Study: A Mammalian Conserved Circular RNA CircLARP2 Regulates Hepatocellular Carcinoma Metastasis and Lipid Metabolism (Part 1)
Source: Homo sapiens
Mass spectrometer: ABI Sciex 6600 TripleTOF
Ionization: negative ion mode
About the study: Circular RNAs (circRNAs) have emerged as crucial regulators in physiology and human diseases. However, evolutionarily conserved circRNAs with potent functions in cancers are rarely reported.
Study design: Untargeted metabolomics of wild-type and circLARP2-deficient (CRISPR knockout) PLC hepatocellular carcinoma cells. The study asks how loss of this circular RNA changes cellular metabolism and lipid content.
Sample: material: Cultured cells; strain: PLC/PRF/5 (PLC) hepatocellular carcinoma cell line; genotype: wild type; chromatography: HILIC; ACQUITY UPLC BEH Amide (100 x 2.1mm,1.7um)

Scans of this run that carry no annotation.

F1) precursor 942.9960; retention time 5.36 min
strong (>30%): 141.019 305.023 614.980 696.994 778.985
medium (5-30%): 59.017 223.015 387.019 410.991 469.022 532.986 614.934 616.019 656.979 738.985 762.977 821.006 860.994

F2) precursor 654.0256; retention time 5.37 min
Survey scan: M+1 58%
strong (>30%): 408.024
medium (5-30%): 141.018 326.016 326.034 348.009 408.069 490.056 512.266

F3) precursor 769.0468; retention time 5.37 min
strong (>30%): 141.015 305.024 387.020 410.981
medium (5-30%): 223.016 224.024 306.021 307.032 328.987 359.042 441.040 442.070 469.017 574.982 576.992 656.988 657.997 659.006

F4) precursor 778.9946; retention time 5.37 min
strong (>30%): 141.016 410.990 450.972 532.977 614.985
medium (5-30%): 59.016 223.018 305.024 328.984 368.966 450.999 492.994 516.948 574.995 614.946 696.965 696.988 762.964

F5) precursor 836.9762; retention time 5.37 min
strong (>30%): 305.024 387.025 410.990 469.029 492.978 574.985 656.981
medium (5-30%): 141.015 223.014 223.020 328.979 551.028 590.961 613.066 633.033 672.952 672.982 715.043

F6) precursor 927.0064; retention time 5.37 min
strong (>30%): 598.936 680.952 762.956 844.971
medium (5-30%): 516.952 763.950 845.980
weak (<5%): 141.013 305.014 469.035 574.988 681.960

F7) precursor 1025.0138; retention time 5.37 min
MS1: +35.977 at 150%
strong (>30%): 141.016 305.019 387.022 696.984 778.991 861.021
medium (5-30%): 387.006 387.042 469.029 614.978 680.944 696.954 696.973 738.990 739.021 762.933 860.959 883.029

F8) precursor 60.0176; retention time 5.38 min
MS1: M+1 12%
strong (>30%): 60.021

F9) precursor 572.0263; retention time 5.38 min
strong (>30%): 326.014 408.027
medium (5-30%): 141.015 141.023 170.042 170.051 228.091 266.002 282.999 283.013 324.985 326.047 327.009 327.024 369.992 410.995

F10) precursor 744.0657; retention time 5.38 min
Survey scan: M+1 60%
strong (>30%): 141.013 170.046 305.016 334.044 387.022 416.050
medium (5-30%): 59.015 223.016 252.043 306.036 326.014 362.988 387.044 408.007 417.031 444.976 712.963 712.993

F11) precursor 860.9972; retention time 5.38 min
strong (>30%): 141.018 492.987 532.990 574.988 614.981 696.988 778.995
medium (5-30%): 223.005 223.022 305.016 328.994 387.017 410.970 450.972 493.000 598.953 656.981 698.001

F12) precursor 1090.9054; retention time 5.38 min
strong (>30%): 844.950 926.953 1008.956
medium (5-30%): 680.955 762.952
weak (<5%): 141.018 305.026 469.035 845.960 927.950 1009.938 1009.965

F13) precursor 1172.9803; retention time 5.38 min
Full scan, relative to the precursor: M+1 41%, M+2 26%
strong (>30%): 926.966 1008.965 1090.973 1172.978
medium (5-30%): 762.956 844.955 1009.947 1091.980

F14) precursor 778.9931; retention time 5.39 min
strong (>30%): 141.018 410.989 450.978 532.987 614.981
medium (5-30%): 59.014 223.018 305.019 328.994 368.974 387.030 492.981 533.977 574.975 680.933 696.987 762.936 762.987

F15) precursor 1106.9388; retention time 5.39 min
strong (>30%): 141.019 223.022 305.031 387.017 762.948 844.958 860.975 926.961 942.953 942.983 943.009 1008.968 1009.022 1024.920 1024.961
medium (5-30%): 469.029 551.021 778.940

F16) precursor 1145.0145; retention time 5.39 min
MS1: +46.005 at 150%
strong (>30%): 387.025 551.031 633.029 715.039 898.006 982.058 1062.982 1066.999
medium (5-30%): 141.014 223.016 305.024 469.007 551.047 716.024 719.031 797.008 844.958 878.991

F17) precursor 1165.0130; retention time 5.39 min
strong (>30%): 820.979 821.012 836.959 903.015 918.953 985.028 1000.977
medium (5-30%): 141.019 387.033 551.034 633.022 656.988 738.975 754.962 879.041 1043.039 1066.995 1082.995

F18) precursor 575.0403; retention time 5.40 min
strong (>30%): 246.982 328.989
medium (5-30%): 141.021 410.986

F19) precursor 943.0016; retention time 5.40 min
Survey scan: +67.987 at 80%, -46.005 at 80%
strong (>30%): 141.023 614.974 696.987 778.983
medium (5-30%): 223.018 305.019 318.999 387.022 492.981 516.942 532.977 551.021 657.006 680.959 738.975 762.952 844.991 860.967

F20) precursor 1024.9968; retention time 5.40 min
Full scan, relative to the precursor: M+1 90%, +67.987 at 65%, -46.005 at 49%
strong (>30%): 141.014 696.980 778.983 860.983 942.970
medium (5-30%): 305.021 614.974 614.995 680.955 738.971 762.952 778.916 844.917 844.946 844.979 902.990 942.935 943.017

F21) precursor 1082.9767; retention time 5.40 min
strong (>30%): 387.022 715.046 738.982 754.966 820.987 836.972 903.015 918.961 984.997
medium (5-30%): 141.018 305.028 469.016 551.014 574.985 633.025 656.991 797.036 1000.964

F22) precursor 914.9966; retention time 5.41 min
strong (>30%): 141.018
medium (5-30%): 59.015 223.016 305.021 306.028 387.011 387.028 469.010 516.938 526.964 598.943 608.981 680.958 691.002 712.951 772.974 794.939 794.974

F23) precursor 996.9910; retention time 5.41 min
strong (>30%): 141.021 305.023
medium (5-30%): 59.014 223.022 387.014 598.960 680.966 690.976 712.951 750.940 762.909 762.971 772.974 772.998 794.982 844.970 876.967 877.005

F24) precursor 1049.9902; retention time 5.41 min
strong (>30%): 141.019 305.023 803.965 968.004
medium (5-30%): 51.974 59.013 223.014 223.022 223.037 305.009 387.014 469.019 551.034 609.002 633.029 721.965 885.945 967.952

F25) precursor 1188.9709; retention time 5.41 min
strong (>30%): 942.944 1008.950 1024.934 1024.974 1090.976 1106.926 1106.968 1188.955
medium (5-30%): 141.014 223.022 387.025 633.025 762.951 820.979 844.929 860.925 926.961 942.922

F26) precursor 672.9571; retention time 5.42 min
strong (>30%): 305.023 328.979 410.983
medium (5-30%): 141.018 223.022 246.978 263.003 345.019 367.060 387.028 427.009 449.061 492.965
weak (<5%): 223.043 284.061 306.013 366.059 490.999

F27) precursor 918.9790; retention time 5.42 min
strong (>30%): 492.987 574.985 656.987 739.001
medium (5-30%): 141.013 223.024 305.016 410.998 469.022 551.031 590.957 598.949 672.966 740.006 754.969 821.003 836.963 836.992

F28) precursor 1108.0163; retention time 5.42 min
strong (>30%): 141.019 223.022 305.026 387.022 469.022 738.990 1025.978
medium (5-30%): 59.015 388.046 410.989 492.984 551.024 575.005 633.004 656.977 861.960 927.984 943.954

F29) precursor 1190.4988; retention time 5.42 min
strong (>30%): 305.023 387.014
medium (5-30%): 141.013 223.018 305.004 306.021 388.029 469.016 551.037 552.027 633.022 634.037 944.930 1026.900 1026.936 1027.017 1092.978 1108.890

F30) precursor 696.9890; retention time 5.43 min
strong (>30%): 141.013 328.992 368.979 410.992 450.978 492.981 532.974 532.990
medium (5-30%): 59.014 246.976 286.955 305.016 352.933 369.004 411.981 516.967 598.940 680.955

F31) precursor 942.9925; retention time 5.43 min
strong (>30%): 141.016 614.984 656.991 680.951 696.988 762.964 778.979
medium (5-30%): 223.014 246.987 305.024 305.033 532.974 574.995 598.943 738.964 844.926 860.959 860.996

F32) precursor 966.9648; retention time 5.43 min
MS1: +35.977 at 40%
strong (>30%): 141.023 720.939 778.979 802.934 802.978 884.938 884.950
medium (5-30%): 223.018 305.006 410.978 469.023 532.961 579.056 614.977 696.980 743.056 786.902 844.987

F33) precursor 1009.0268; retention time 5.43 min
strong (>30%): 762.956 844.958 926.970
medium (5-30%): 141.018 598.953 680.951 845.943 927.980
weak (<5%): 763.934 763.954 927.929

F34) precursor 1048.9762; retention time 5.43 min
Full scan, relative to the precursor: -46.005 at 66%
strong (>30%): 141.023 223.020 598.974 680.951 680.984 720.950 762.932 762.987 802.922 802.954 802.986 844.942 844.987 884.938 926.949 950.948 966.899 966.952

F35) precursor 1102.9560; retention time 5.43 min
strong (>30%): 141.014 223.018 305.024 878.945 898.962 960.953 980.945 1042.944 1042.975 1061.957
medium (5-30%): 59.018 387.022 774.972 926.974 938.987 960.927 1020.912 1020.988

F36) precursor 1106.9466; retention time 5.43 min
strong (>30%): 141.021 762.948 844.950 860.926 860.996 926.966 942.944 1008.960 1024.903 1024.957 1025.006 1106.936
medium (5-30%): 305.014 387.036 469.017 680.948 778.983 943.013

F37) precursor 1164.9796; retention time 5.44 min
strong (>30%): 821.000 902.990 918.987 984.998 1000.973 1082.967
medium (5-30%): 141.014 141.024 305.031 656.999 738.990 754.966 836.984 904.025 918.949 1066.977 1067.004 1164.993

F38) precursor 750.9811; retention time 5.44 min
strong (>30%): 59.014 141.021 526.977
medium (5-30%): 223.029 305.021 362.974 444.979 444.994 608.978 663.291 704.926

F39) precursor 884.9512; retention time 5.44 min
strong (>30%): 141.019 497.048 598.967 638.933 638.950 720.935 802.950
medium (5-30%): 305.006 434.947 516.916 556.924 557.044 598.915 638.890 639.984 680.926 704.934 720.897

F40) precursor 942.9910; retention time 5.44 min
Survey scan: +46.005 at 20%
strong (>30%): 141.019 614.977 696.976 778.983 779.007
medium (5-30%): 223.020 305.024 532.968 532.994 574.995 575.022 598.946 656.973 680.951 762.967 778.940 844.950 860.992

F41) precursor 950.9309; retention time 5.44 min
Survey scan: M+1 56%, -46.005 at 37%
strong (>30%): 141.016 223.024 305.011 305.029 387.017 469.023 622.923 623.116 656.991 696.988 704.897 704.934 779.010 786.917 786.949 868.881 868.939
medium (5-30%): 59.011

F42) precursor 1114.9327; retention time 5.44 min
strong (>30%): 868.926 950.926 1032.944 1114.935
medium (5-30%): 141.016 223.024 223.031 305.026 387.014 387.033 469.014 469.038 551.015 623.092 705.098 950.883 1032.849 1033.915

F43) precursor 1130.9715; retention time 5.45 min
strong (>30%): 141.016 884.959 966.930 967.000 1048.942 1130.987
medium (5-30%): 51.976 223.008 305.021 306.033 551.024 803.074 884.908 884.992 966.873 1049.024 1070.996 1086.934

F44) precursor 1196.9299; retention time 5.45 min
strong (>30%): 1032.889 1032.921 1114.940 1196.929
medium (5-30%): 141.018 305.026 786.933 868.906 868.947 950.887 950.944 1033.901 1073.919 1115.939 1155.879 1155.922
weak (<5%): 223.018 387.011

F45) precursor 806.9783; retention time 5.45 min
strong (>30%): 396.959 410.981 434.929 434.952 478.965 492.965 560.974
medium (5-30%): 141.013 314.956 352.941 396.979 410.995 478.986 574.961 574.988 642.952 642.988 656.966

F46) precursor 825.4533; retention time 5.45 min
strong (>30%): 825.463
medium (5-30%): 141.019 328.981 410.992 560.961 574.978 822.849

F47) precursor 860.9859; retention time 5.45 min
strong (>30%): 532.987 614.981 696.984
medium (5-30%): 141.018 305.014 410.984 450.984 492.978 516.948 532.961 575.008 598.953 615.985 680.948 697.021 778.971 778.987 825.438

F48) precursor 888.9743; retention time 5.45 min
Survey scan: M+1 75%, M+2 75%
strong (>30%): 141.014 396.962 410.967 560.981 574.975 642.963 642.992 657.002 696.999 724.978 739.017 825.438
medium (5-30%): 368.982 396.982 410.987 478.934 478.962 492.981

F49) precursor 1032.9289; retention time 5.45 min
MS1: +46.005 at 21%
strong (>30%): 141.019 305.028 598.957 680.940 680.981 762.963 786.897 844.950 844.966 868.868 868.909 868.947 950.926 1032.943
medium (5-30%): 141.024 387.011 786.874 913.377

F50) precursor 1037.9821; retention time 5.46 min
strong (>30%): 141.009 141.019 223.020 305.026
medium (5-30%): 48.048 59.015 304.992 387.006 387.031 423.934 544.995 598.943 709.998 762.959 786.893 874.012 874.045

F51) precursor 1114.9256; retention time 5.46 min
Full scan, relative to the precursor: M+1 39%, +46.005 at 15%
strong (>30%): 141.018 950.926 1032.916 1032.957 1114.939
medium (5-30%): 223.016 305.011 386.997 387.036 551.041 598.960 705.098 786.921 868.901 868.930 868.951 950.952 1032.835

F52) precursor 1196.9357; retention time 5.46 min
strong (>30%): 1032.889 1114.921 1196.934
medium (5-30%): 91.914 141.013 223.020 305.016 633.047 786.901 868.897 950.922 1032.862 1033.002 1115.920 1155.884 1155.912 1155.960 1155.994

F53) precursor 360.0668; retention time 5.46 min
strong (>30%): 114.057
medium (5-30%): 59.018 141.018 163.041 196.059 196.067

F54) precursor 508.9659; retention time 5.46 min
strong (>30%): 141.019
medium (5-30%): 59.017 223.022 246.982
weak (<5%): 181.009 263.008 328.989 345.012

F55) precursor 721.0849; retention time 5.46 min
strong (>30%): 141.019 352.947 393.058 410.972 434.941 434.955 474.936 497.058 516.951 556.931 556.944
medium (5-30%): 59.015 230.052 305.019 328.981 392.927 415.041 434.914

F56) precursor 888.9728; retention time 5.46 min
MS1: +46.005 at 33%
strong (>30%): 141.018 305.021 478.956 560.974 574.985 642.977 724.947 724.970 806.980
medium (5-30%): 143.022 223.012 410.972 492.975 561.037 642.949 643.961 656.955 656.980

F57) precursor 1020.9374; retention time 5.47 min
strong (>30%): 141.016 898.954 960.936
medium (5-30%): 56.002 59.011 223.016 610.987 642.974 731.017 734.943 794.947 796.941 797.052 857.009 878.916 878.983 897.947 898.907

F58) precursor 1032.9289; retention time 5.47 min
strong (>30%): 141.019 786.909 786.945 868.934 868.976 950.935
medium (5-30%): 59.013 223.014 469.013 477.785 622.895 704.900 705.079 786.862 868.843 869.941 890.988 947.908

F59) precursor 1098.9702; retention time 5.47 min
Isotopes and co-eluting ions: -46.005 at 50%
strong (>30%): 141.018 223.020 820.983 868.930
medium (5-30%): 54.984 305.019 387.019 754.970 771.077 821.032 836.935 852.084 903.991 918.953 918.996 934.875 1000.977 1016.938

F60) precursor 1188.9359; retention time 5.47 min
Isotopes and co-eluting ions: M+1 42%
strong (>30%): 926.953 1008.973 1024.934 1090.977 1106.945 1188.931
medium (5-30%): 141.021 305.021 762.952 844.954 844.987 860.913 926.914 926.983 942.888 942.940 942.966 1025.010

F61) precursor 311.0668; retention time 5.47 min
strong (>30%): 71.016 110.090 221.090

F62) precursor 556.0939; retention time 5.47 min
strong (>30%): 141.020 228.087
medium (5-30%): 146.083 146.966 204.975 227.097 228.036 229.079 246.978 286.979 311.068 328.984 329.974 329.994 333.054 368.969 368.982 393.069

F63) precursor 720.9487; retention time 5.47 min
strong (>30%): 141.016 228.083 434.935 474.927 474.945 497.055 556.941 638.930 638.958
medium (5-30%): 230.037 286.960 352.947 393.036 393.094 415.030 498.036 516.987 519.037

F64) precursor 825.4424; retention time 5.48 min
strong (>30%): 825.447
medium (5-30%): 141.020
weak (<5%): 410.981 450.972 492.975 516.977 532.971 532.987 555.285 574.982 614.950 614.967 614.988

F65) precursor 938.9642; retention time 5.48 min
strong (>30%): 825.443
medium (5-30%): 59.014 59.019 141.025 305.031 387.020 388.024 610.963 692.913 693.010 712.959 714.968 734.940 774.953 796.977 816.935 825.407 826.453

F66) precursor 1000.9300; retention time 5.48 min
strong (>30%): 574.995 656.992 738.995 754.974 820.992 836.960
medium (5-30%): 141.015 387.025 492.975 492.994 672.971 754.939 820.960 825.415 836.985 903.003 918.928 918.954

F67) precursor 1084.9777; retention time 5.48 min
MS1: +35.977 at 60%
strong (>30%): 141.011 305.029 762.960 820.988 823.018 825.435 860.939 904.993 920.953 926.936 926.971 927.001 942.932 942.949 1002.957 1024.917
medium (5-30%): 141.018 387.039

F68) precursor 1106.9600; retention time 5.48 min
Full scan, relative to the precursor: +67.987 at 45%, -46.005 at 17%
strong (>30%): 141.013 680.956 762.964 844.955 860.935 926.949 926.996 942.932 1009.001 1024.912
medium (5-30%): 223.022 762.933 778.991 883.042 926.898 943.950 965.048 1008.925

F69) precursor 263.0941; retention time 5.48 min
strong (>30%): 59.015 147.070
medium (5-30%): 99.007 141.020

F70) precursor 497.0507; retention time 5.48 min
strong (>30%): 87.012 141.021 169.009 170.048 204.971 286.972 333.039 333.051
medium (5-30%): 246.972 369.066

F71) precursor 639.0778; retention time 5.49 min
strong (>30%): 141.015 328.982 333.036 352.942 368.961 393.064 393.081 415.045 474.936 497.052 497.086
medium (5-30%): 143.999 228.081 229.090 229.102 286.970 305.019 311.053

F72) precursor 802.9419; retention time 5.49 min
strong (>30%): 415.070 434.941 474.936 497.039 497.058 556.918 556.945 579.063 598.926 638.954 720.928 720.954
medium (5-30%): 141.008 141.026 305.024 310.090 333.044 387.017

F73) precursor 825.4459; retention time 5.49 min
strong (>30%): 825.439
weak (<5%): 141.018 229.081 410.981 413.986 416.064 497.061 579.086 634.048

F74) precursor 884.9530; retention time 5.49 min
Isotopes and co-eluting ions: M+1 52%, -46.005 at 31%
strong (>30%): 141.018 638.947 720.954 802.943 825.439
medium (5-30%): 59.015 469.014 556.945 579.056 598.923 598.967 622.889 638.898 640.049 661.043 661.082 784.925 825.386
